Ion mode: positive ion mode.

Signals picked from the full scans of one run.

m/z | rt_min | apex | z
102.017 | 0.57 | 1.2e1 | -
143.964 | 0.58 | 2.3e1 | -
130.971 | 0.59 | 4.1e1 | -
135.950 | 0.59 | 1.6e1 | -
128.958 | 0.63 | 2.9e1 | -
158.005 | 0.63 | 2.2e1 | -
117.940 | 0.63 | 3.0e1 | -
154.967 | 0.63 | 7.1e0 | -
236.940 | 0.63 | 6.8e0 | -
142.972 | 0.65 | 1.2e1 | -
226.983 | 0.69 | 2.6e1 | -
100.031 | 0.70 | 4.2e1 | -
498.891 | 0.70 | 2.0e1 | -
130.022 | 0.70 | 1.6e1 | -
156.017 | 0.70 | 1.6e1 | -
758.770 | 0.70 | 1.1e1 | -
215.911 | 0.71 | 5.4e1 | -
105.010 | 0.71 | 3.3e1 | -
703.728 | 0.71 | 3.0e1 | -
557.818 | 0.71 | 2.7e1 | -
185.963 | 0.71 | 2.0e1 | -
399.818 | 0.71 | 1.8e1 | -
117.951 | 0.72 | 4.5e1 | -
132.999 | 0.72 | 2.1e1 | -
483.827 | 0.73 | 2.4e1 | -
153.039 | 0.73 | 1.4e1 | -
245.859 | 0.74 | 2.8e1 | -
512.756 | 0.77 | 4.5e1 | -
1066.438 | 0.77 | 4.0e1 | -
1208.339 | 0.78 | 5.6e1 | -
989.452 | 0.78 | 5.5e1 | -
1334.272 | 0.78 | 5.4e1 | -
932.513 | 0.78 | 4.9e1 | -
1418.235 | 0.78 | 4.6e1 | -
1218.304 | 0.79 | 5.6e1 | -
1128.346 | 0.79 | 5.3e1 | -
1167.347 | 0.79 | 5.2e1 | -
1386.232 | 0.79 | 4.8e1 | -
1504.159 | 0.79 | 4.6e1 | -
1108.400 | 0.79 | 4.3e1 | -
996.454 | 0.79 | 4.2e1 | -
1618.108 | 0.79 | 3.8e1 | -
1005.434 | 0.79 | 5.4e1 | -
1191.356 | 0.79 | 3.5e1 | -
296.059 | 0.84 | 3.4e1 | -
408.786 | 0.85 | 1.6e1 | -
305.955 | 0.86 | 1.3e1 | -
173.024 | 0.86 | 1.1e1 | -
203.051 | 0.87 | 3.9e1 | -
279.035 | 0.87 | 1.2e1 | -
114.976 | 0.87 | 1.0e1 | -
118.091 | 0.88 | 5.0e1 | -
252.965 | 0.88 | 2.8e1 | -
399.875 | 0.89 | 9.1e0 | -
161.091 | 0.92 | 4.3e1 | -
129.056 | 0.92 | 3.4e1 | -
134.048 | 0.93 | 3.6e1 | -
900.138 | 0.94 | 5.4e1 | -
204.090 | 0.94 | 2.6e1 | -
115.042 | 0.94 | 2.2e1 | -
432.148 | 0.94 | 2.1e1 | -
275.986 | 0.95 | 5.8e1 | -
837.069 | 0.95 | 5.3e1 | -
109.034 | 0.95 | 4.9e1 | -
1027.274 | 0.95 | 4.8e1 | -
541.612 | 0.95 | 4.4e1 | -
112.058 | 0.95 | 4.3e1 | -
462.145 | 0.95 | 1.7e1 | -
476.136 | 0.96 | 5.6e1 | -
364.052 | 0.96 | 5.5e1 | -
836.061 | 0.96 | 5.6e1 | -
337.074 | 0.96 | 3.5e1 | -
133.058 | 0.96 | 2.8e1 | -
1201.116 | 0.96 | 2.0e1 | -
362.987 | 0.97 | 2.0e1 | -
265.007 | 0.98 | 4.6e1 | -
537.035 | 0.98 | 1.4e1 | -
530.016 | 0.99 | 1.3e1 | -
494.979 | 1.00 | 3.6e1 | -
367.989 | 1.00 | 2.1e1 | -
210.936 | 1.01 | 2.6e1 | -
275.981 | 1.03 | 3.7e1 | -
161.088 | 1.03 | 1.1e1 | -
476.119 | 1.03 | 6.1e0 | -
334.961 | 1.04 | 1.5e1 | -
205.950 | 1.06 | 3.0e1 | -
148.062 | 1.08 | 3.0e1 | -
324.958 | 1.08 | 1.6e1 | -
126.973 | 1.08 | 7.1e0 | -
143.033 | 1.09 | 9.7e0 | -
349.966 | 1.10 | 7.1e0 | -
205.952 | 1.11 | 2.9e1 | -
229.963 | 1.11 | 1.6e1 | -
101.033 | 1.11 | 9.1e0 | -
347.012 | 1.11 | 6.1e0 | -
321.948 | 1.12 | 3.7e1 | -
145.056 | 1.12 | 8.1e0 | -
143.039 | 1.12 | 9.8e0 | -
189.038 | 1.13 | 1.9e1 | -
147.075 | 1.13 | 1.6e1 | -
115.044 | 1.13 | 1.6e1 | -
128.958 | 1.13 | 1.5e1 | -
130.975 | 1.14 | 1.6e1 | -
116.079 | 1.14 | 7.1e0 | -
123.059 | 1.15 | 7.1e0 | -
276.111 | 1.17 | 3.8e1 | -
264.025 | 1.17 | 8.1e0 | -
184.999 | 1.18 | 1.5e1 | -
101.028 | 1.18 | 1.1e1 | -
133.059 | 1.18 | 1.0e1 | -
113.966 | 1.18 | 2.9e1 | -
382.057 | 1.18 | 2.1e1 | -
157.009 | 1.19 | 1.5e1 | -
114.978 | 1.19 | 1.3e1 | -
494.999 | 1.21 | 1.1e1 | -
128.958 | 1.23 | 2.8e1 | -
143.963 | 1.24 | 1.5e1 | -
174.078 | 1.24 | 1.2e1 | -
110.013 | 1.24 | 6.1e0 | -
129.043 | 1.24 | 5.1e0 | -
281.043 | 1.25 | 7.1e0 | -
118.948 | 1.25 | 7.1e0 | -
396.015 | 1.27 | 1.3e1 | -
189.955 | 1.27 | 6.1e0 | -
147.078 | 1.29 | 8.7e0 | -
111.027 | 1.29 | 6.9e0 | -
145.055 | 1.29 | 6.1e0 | -
365.088 | 1.30 | 1.2e1 | -
459.172 | 1.30 | 8.1e0 | -
116.075 | 1.30 | 7.1e0 | -
129.017 | 1.30 | 6.5e0 | -
305.000 | 1.31 | 7.1e0 | -
161.096 | 1.32 | 4.3e1 | -
124.044 | 1.33 | 2.2e1 | -
143.035 | 1.34 | 1.5e1 | -
130.009 | 1.34 | 6.1e0 | -
494.993 | 1.35 | 7.1e0 | -
125.030 | 1.36 | 1.0e1 | -
158.963 | 1.37 | 3.7e1 | -
101.032 | 1.37 | 8.1e0 | -
113.969 | 1.38 | 3.5e1 | -
128.957 | 1.38 | 2.6e1 | -
244.992 | 1.39 | 9.2e0 | -
281.042 | 1.39 | 8.9e0 | -
112.967 | 1.39 | 8.1e0 | -
322.078 | 1.40 | 2.1e1 | -
117.940 | 1.40 | 1.2e1 | -
114.979 | 1.40 | 8.1e0 | -
302.950 | 1.41 | 6.1e0 | -
104.061 | 1.43 | 3.4e1 | -
433.967 | 1.43 | 8.1e0 | -
118.950 | 1.43 | 6.1e0 | -
141.965 | 1.45 | 5.0e1 | -
151.064 | 1.45 | 9.1e0 | -
172.972 | 1.45 | 5.1e0 | -
118.089 | 1.45 | 1.1e1 | -
463.953 | 1.46 | 1.9e1 | -
320.130 | 1.46 | 1.8e1 | -
125.028 | 1.47 | 5.5e1 | -
141.022 | 1.47 | 4.2e1 | -
123.013 | 1.47 | 1.7e1 | -
143.034 | 1.48 | 5.7e1 | -
247.125 | 1.48 | 3.5e1 | -
187.109 | 1.48 | 2.4e1 | -
159.957 | 1.48 | 7.1e0 | -
450.954 | 1.49 | 5.7e1 | -
215.013 | 1.49 | 4.7e1 | -
147.077 | 1.49 | 9.1e0 | -
116.074 | 1.49 | 7.5e0 | -
322.077 | 1.50 | 5.2e1 | -
111.012 | 1.50 | 5.2e1 | -
157.014 | 1.50 | 5.2e1 | -
230.985 | 1.50 | 3.8e1 | -
147.032 | 1.50 | 3.5e1 | -
289.956 | 1.50 | 1.3e1 | -
441.956 | 1.50 | 7.1e0 | -
201.950 | 1.51 | 2.6e1 | -
435.957 | 1.51 | 2.1e1 | -
492.863 | 1.51 | 8.1e0 | -
262.997 | 1.51 | 1.4e1 | -
514.092 | 1.51 | 9.1e0 | -
277.025 | 1.53 | 1.7e1 | -
203.051 | 1.53 | 6.1e0 | -
166.067 | 1.54 | 6.1e0 | -
114.973 | 1.55 | 1.2e1 | -
189.039 | 1.55 | 1.1e1 | -
102.019 | 1.55 | 9.0e0 | -
130.974 | 1.56 | 3.6e1 | -
117.943 | 1.56 | 1.3e1 | -
153.044 | 1.56 | 1.3e1 | -
381.060 | 1.56 | 7.2e0 | -
125.034 | 1.56 | 6.1e0 | -
130.010 | 1.57 | 1.2e1 | -
393.974 | 1.58 | 6.1e0 | -
130.972 | 1.59 | 3.5e1 | -
130.050 | 1.60 | 2.4e1 | -
337.081 | 1.60 | 8.1e0 | -
228.962 | 1.62 | 5.1e1 | -
256.961 | 1.63 | 1.5e1 | -
121.066 | 1.63 | 9.1e0 | -
187.945 | 1.65 | 6.5e0 | -
166.056 | 1.66 | 2.0e1 | -
112.959 | 1.67 | 7.5e0 | -
104.113 | 1.67 | 1.2e1 | -
145.928 | 1.67 | 1.0e1 | -
186.961 | 1.68 | 1.7e1 | -
166.062 | 1.70 | 1.6e1 | -
112.963 | 1.71 | 1.0e1 | -
117.938 | 1.72 | 1.2e1 | -
107.957 | 1.72 | 6.1e0 | -
158.003 | 1.73 | 1.8e1 | -
129.021 | 1.73 | 5.1e0 | -
145.938 | 1.73 | 1.8e1 | -
130.055 | 1.75 | 2.5e1 | -
143.966 | 1.75 | 1.7e1 | -
128.955 | 1.76 | 3.7e1 | -
148.061 | 1.76 | 8.1e0 | -
322.569 | 1.78 | 1.5e1 | -
140.956 | 1.80 | 9.6e0 | -
330.044 | 1.81 | 4.4e1 | -
114.974 | 1.83 | 1.3e1 | -
322.577 | 1.83 | 9.1e0 | -
115.968 | 1.83 | 7.1e0 | -
114.979 | 1.83 | 1.2e1 | -
156.968 | 1.84 | 6.1e0 | -
102.092 | 1.84 | 5.5e0 | -
143.958 | 1.85 | 1.2e1 | -
128.957 | 1.86 | 3.4e1 | -
166.062 | 1.87 | 4.6e1 | -
643.128 | 1.87 | 9.1e0 | -
129.023 | 1.87 | 5.1e0 | -
355.064 | 1.88 | 2.8e1 | -
130.051 | 1.88 | 2.6e1 | -
189.952 | 1.88 | 1.9e1 | -
145.932 | 1.88 | 1.1e1 | -
298.558 | 1.89 | 1.3e1 | -
190.960 | 1.89 | 5.2e0 | -
241.149 | 1.89 | 2.9e1 | -
213.973 | 1.89 | 1.9e1 | -
189.002 | 1.89 | 1.5e1 | -
328.143 | 1.90 | 1.4e1 | -
159.031 | 1.91 | 1.2e1 | -
112.974 | 1.91 | 6.1e0 | -
142.052 | 1.92 | 2.6e1 | -
170.042 | 1.93 | 3.7e1 | -
128.953 | 1.93 | 3.0e1 | -
133.109 | 1.95 | 3.4e1 | -
111.022 | 1.97 | 8.1e0 | -
410.978 | 1.98 | 7.1e0 | -
187.948 | 1.98 | 6.1e0 | -
141.964 | 2.00 | 5.4e1 | -
241.155 | 2.00 | 2.1e1 | -
229.154 | 2.00 | 1.9e1 | -
130.014 | 2.00 | 1.3e1 | -
141.960 | 2.00 | 4.7e1 | 1
158.006 | 2.01 | 2.6e1 | -
117.944 | 2.01 | 1.0e1 | -
258.133 | 2.03 | 1.4e1 | -
288.192 | 2.04 | 1.5e1 | -
284.093 | 2.05 | 5.6e1 | -
133.109 | 2.05 | 5.5e1 | -
111.031 | 2.05 | 1.0e1 | -
130.008 | 2.08 | 1.1e1 | -
115.979 | 2.08 | 6.1e0 | -
158.003 | 2.09 | 2.6e1 | -
114.973 | 2.09 | 1.4e1 | -
145.936 | 2.09 | 1.4e1 | -
182.965 | 2.09 | 8.4e0 | -
111.024 | 2.10 | 1.4e1 | -
307.074 | 2.10 | 8.1e0 | -
143.967 | 2.10 | 7.1e0 | -
128.953 | 2.11 | 4.2e1 | -
112.963 | 2.11 | 8.1e0 | -
334.145 | 2.12 | 5.3e1 | -
131.971 | 2.12 | 9.1e0 | -
102.021 | 2.13 | 1.2e1 | -
316.150 | 2.13 | 8.5e0 | -
141.963 | 2.15 | 5.7e1 | -
202.951 | 2.15 | 7.1e0 | -
130.972 | 2.16 | 4.8e1 | -
229.153 | 2.17 | 5.4e1 | 1
338.041 | 2.18 | 7.9e0 | -
143.040 | 2.21 | 6.0e0 | -
317.173 | 2.21 | 5.2e0 | -
117.947 | 2.22 | 1.1e1 | -
137.972 | 2.22 | 7.1e0 | -
141.960 | 2.22 | 5.0e1 | -
158.005 | 2.22 | 2.9e1 | -
269.109 | 2.25 | 1.1e1 | -
102.018 | 2.26 | 1.5e1 | -
112.964 | 2.26 | 1.0e1 | -
160.960 | 2.27 | 6.1e0 | -
131.975 | 2.27 | 5.1e0 | -
145.933 | 2.29 | 1.8e1 | -
538.104 | 2.31 | 4.8e1 | -
130.009 | 2.33 | 1.4e1 | -
115.971 | 2.33 | 1.2e1 | -
182.979 | 2.35 | 6.1e0 | -
186.958 | 2.36 | 2.3e1 | -
215.129 | 2.36 | 1.1e1 | -
112.021 | 2.37 | 6.1e0 | -
318.151 | 2.39 | 8.1e0 | -
130.054 | 2.39 | 6.1e0 | -
158.009 | 2.40 | 3.0e1 | -
110.017 | 2.40 | 7.1e0 | -
130.011 | 2.42 | 1.5e1 | -
128.956 | 2.43 | 4.6e1 | -
112.959 | 2.43 | 1.2e1 | -
158.006 | 2.46 | 3.0e1 | -
186.954 | 2.47 | 2.5e1 | -
417.216 | 2.47 | 5.1e0 | -
130.970 | 2.49 | 5.5e1 | -
102.016 | 2.50 | 1.7e1 | -
116.073 | 2.50 | 1.4e1 | -
112.022 | 2.51 | 7.1e0 | -
189.962 | 2.52 | 8.1e0 | -
107.056 | 2.55 | 1.6e1 | -
103.063 | 2.55 | 2.5e1 | -
117.939 | 2.56 | 1.0e1 | -
158.002 | 2.57 | 3.2e1 | -
130.013 | 2.57 | 1.2e1 | -
165.058 | 2.57 | 6.1e0 | -
137.066 | 2.58 | 6.1e0 | -
140.961 | 2.58 | 5.9e0 | -
115.968 | 2.59 | 1.2e1 | -
179.067 | 2.59 | 1.1e1 | -
288.198 | 2.59 | 8.1e0 | -
111.024 | 2.60 | 1.9e1 | -
130.971 | 2.62 | 5.3e1 | -
368.083 | 2.62 | 2.2e1 | -
102.017 | 2.62 | 1.6e1 | -
100.513 | 2.62 | 6.1e0 | -
113.972 | 2.63 | 4.9e1 | -
156.969 | 2.63 | 9.1e0 | -
154.992 | 2.63 | 7.1e0 | -
102.096 | 2.63 | 7.1e0 | -
171.990 | 2.64 | 7.1e0 | -
186.957 | 2.65 | 2.9e1 | 1
117.932 | 2.65 | 6.1e0 | -
115.974 | 2.66 | 9.1e0 | -
249.122 | 2.66 | 1.8e1 | -
281.142 | 2.67 | 5.1e1 | -
158.005 | 2.67 | 3.9e1 | -
143.043 | 2.71 | 8.1e0 | -
202.109 | 2.71 | 1.6e1 | -
112.024 | 2.72 | 1.0e1 | -
182.979 | 2.73 | 1.1e1 | -
143.966 | 2.74 | 8.5e0 | -
112.962 | 2.75 | 1.3e1 | -
158.003 | 2.76 | 3.6e1 | -
111.028 | 2.76 | 2.5e1 | -
130.015 | 2.76 | 1.5e1 | -
246.145 | 2.77 | 1.3e1 | -
158.083 | 2.78 | 9.1e0 | -
111.023 | 2.79 | 2.5e1 | -
242.142 | 2.79 | 1.3e1 | -
116.978 | 2.79 | 8.1e0 | -
102.021 | 2.80 | 1.4e1 | -
110.022 | 2.82 | 9.1e0 | -
129.950 | 2.82 | 6.1e0 | -
159.028 | 2.86 | 1.6e1 | -
117.940 | 2.86 | 8.1e0 | -
100.517 | 2.86 | 8.1e0 | -
154.968 | 2.87 | 6.6e0 | -
114.976 | 2.87 | 1.7e1 | -
186.958 | 2.88 | 3.1e1 | -
110.019 | 2.90 | 8.1e0 | -
117.933 | 2.91 | 6.1e0 | -
128.956 | 2.92 | 3.4e1 | -
145.932 | 2.93 | 1.3e1 | -
320.121 | 2.93 | 9.5e0 | -
168.065 | 2.93 | 7.7e0 | -
229.148 | 2.94 | 1.5e1 | -
186.954 | 2.96 | 2.5e1 | -
128.955 | 2.98 | 4.7e1 | -
158.006 | 2.98 | 3.3e1 | -
102.096 | 2.98 | 7.1e0 | -
130.015 | 2.99 | 2.2e1 | -
142.963 | 2.99 | 5.8e0 | -
241.873 | 3.01 | 7.1e0 | -
116.979 | 3.01 | 6.1e0 | -
149.954 | 3.02 | 7.1e0 | -
131.978 | 3.03 | 5.1e0 | -
186.955 | 3.04 | 3.5e1 | -
100.512 | 3.04 | 7.1e0 | -
154.998 | 3.04 | 6.1e0 | -
117.941 | 3.05 | 1.1e1 | -
584.167 | 3.05 | 6.7e0 | -
130.012 | 3.09 | 1.7e1 | -
259.036 | 3.09 | 1.0e1 | -
186.959 | 3.10 | 3.0e1 | -
757.136 | 3.10 | 1.8e1 | -
141.962 | 3.11 | 3.9e1 | -
169.985 | 3.11 | 8.1e0 | -
229.150 | 3.12 | 3.3e1 | 1
102.015 | 3.12 | 1.4e1 | -
156.971 | 3.13 | 6.1e0 | -
116.982 | 3.13 | 5.1e0 | -
700.101 | 3.14 | 1.7e1 | -
186.955 | 3.16 | 2.3e1 | -
